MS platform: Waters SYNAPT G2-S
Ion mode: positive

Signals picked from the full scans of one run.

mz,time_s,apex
158.041,602,2.1e2
130.159,602,2.1e2
244.866,602,1.8e2
190.964,602,1.5e2
286.891,602,1.4e2
257.146,602,1.2e2
210.972,602,1.0e2
284.294,603,1.8e2
146.905,603,1.2e2
187.148,604,2.8e2
277.077,604,2.5e2
255.210,604,1.9e2
279.158,604,1.7e2
227.022,604,1.6e2
429.087,605,1.6e2
116.964,606,2.5e2
176.998,606,2.0e2
288.858,606,1.5e2
276.895,606,1.2e2
298.084,606,1.2e2
166.929,606,1.1e2
282.882,607,2.6e2
213.888,607,2.4e2
211.938,607,2.1e2
230.868,607,2.0e2
111.968,607,1.9e2
176.915,607,1.8e2
285.872,607,1.8e2
274.880,607,1.4e2
130.963,607,1.4e2
179.916,607,1.2e2
212.949,607,1.1e2
318.867,607,9.9e1
197.920,608,2.9e2
202.872,608,2.7e2
318.792,608,2.5e2
200.980,608,1.9e2
247.867,608,1.8e2
228.946,608,1.8e2
237.946,608,1.6e2
276.900,608,1.5e2
172.941,608,1.5e2
248.967,608,1.5e2
195.911,608,1.4e2
179.126,608,1.2e2
169.924,608,1.1e2
275.883,608,9.3e1
220.111,610,2.8e2
153.066,610,1.1e2
187.148,611,2.0e2
220.060,611,1.0e2
192.941,612,2.1e2
248.879,612,1.9e2
152.904,612,1.8e2
158.973,612,1.6e2
294.849,612,1.4e2
192.910,612,1.3e2
160.917,612,1.2e2
144.958,612,1.1e2
314.854,613,2.7e2
226.893,613,2.1e2
220.865,613,2.0e2
254.868,613,2.0e2
194.954,613,1.8e2
145.990,613,1.4e2
215.931,613,1.2e2
203.003,613,1.2e2
209.927,613,1.1e2
266.887,613,1.0e2
244.884,613,9.9e1
108.958,614,2.5e2
201.864,614,2.3e2
138.964,614,1.8e2
226.924,614,1.4e2
186.901,614,1.1e2
225.042,615,2.3e2
251.178,615,1.2e2
189.163,615,9.9e1
237.162,616,1.9e2
147.080,616,1.6e2
179.086,616,9.7e1
183.035,616,9.6e1
143.084,616,9.2e1
174.900,617,2.5e2
176.984,617,2.0e2
258.885,617,1.9e2
127.980,617,1.4e2
178.872,617,1.2e2
183.194,617,1.0e2
155.974,619,3.3e2
244.867,619,3.0e2
208.882,619,2.5e2
280.870,619,2.5e2
156.974,619,2.3e2
150.969,619,2.0e2
132.904,619,1.6e2
122.973,619,1.5e2
234.884,619,1.4e2
152.980,619,1.1e2
160.975,619,1.1e2
134.068,619,9.9e1
148.953,620,1.5e2
176.981,620,1.3e2
356.072,621,2.3e2
255.211,621,2.0e2
169.088,621,1.9e2
186.185,621,1.6e2
445.118,621,1.5e2
225.061,621,1.4e2
229.234,621,1.1e2
185.133,621,8.9e1
203.085,622,1.9e2
134.060,622,1.6e2
192.981,622,1.2e2
208.958,622,1.2e2
203.903,623,2.8e2
176.948,623,2.5e2
292.870,623,2.3e2
185.894,623,2.0e2
184.861,623,1.5e2
216.872,623,1.4e2
134.959,623,1.4e2
206.977,623,1.3e2
290.858,623,1.2e2
260.901,623,1.1e2
206.917,624,3.0e2
118.968,624,2.5e2
192.941,624,2.4e2
302.819,624,1.7e2
286.892,624,1.4e2
185.912,624,1.4e2
164.968,624,1.4e2
166.929,624,1.4e2
162.936,624,1.4e2
197.892,624,1.1e2
379.016,624,1.0e2
170.989,625,3.3e2
118.943,625,2.8e2
270.886,625,2.0e2
189.000,625,1.8e2
122.974,625,1.6e2
183.912,625,1.5e2
278.894,625,1.3e2
156.890,625,1.2e2
248.876,625,1.1e2
274.856,625,9.3e1
278.888,626,2.6e2
277.076,626,1.9e2
182.961,628,1.9e2
260.878,628,1.3e2
203.106,628,8.9e1
257.878,629,2.3e2
220.905,629,2.2e2
290.889,629,1.8e2
144.867,629,1.6e2
159.012,629,1.5e2
234.866,629,1.4e2
186.965,629,1.4e2
159.945,629,1.2e2
191.085,629,1.1e2
216.924,629,9.8e1
272.878,630,2.4e2
176.914,630,2.1e2
280.872,630,1.7e2
204.945,630,1.7e2
212.965,630,1.2e2
180.908,630,1.2e2
184.957,631,2.1e2
130.159,631,1.9e2
292.866,631,1.6e2
194.941,631,1.5e2
138.964,631,1.2e2
205.158,632,2.0e2
227.021,632,1.4e2
207.032,633,1.6e2
237.222,633,1.4e2
255.211,633,1.3e2
237.164,633,1.3e2
215.200,633,1.2e2
201.046,633,1.2e2
136.990,634,1.9e2
284.294,634,1.6e2
128.950,634,1.3e2
139.987,634,1.1e2
216.928,634,1.1e2
136.021,634,9.5e1
234.880,634,9.2e1
162.969,635,2.2e2
254.869,635,2.2e2
225.131,635,1.5e2
220.937,635,1.4e2
279.157,636,1.7e2
225.042,637,3.3e2
180.110,637,2.9e2
221.116,637,1.3e2
285.256,637,1.2e2
297.047,637,1.2e2
301.289,637,1.0e2
177.163,638,9.2e1
226.893,639,2.2e2
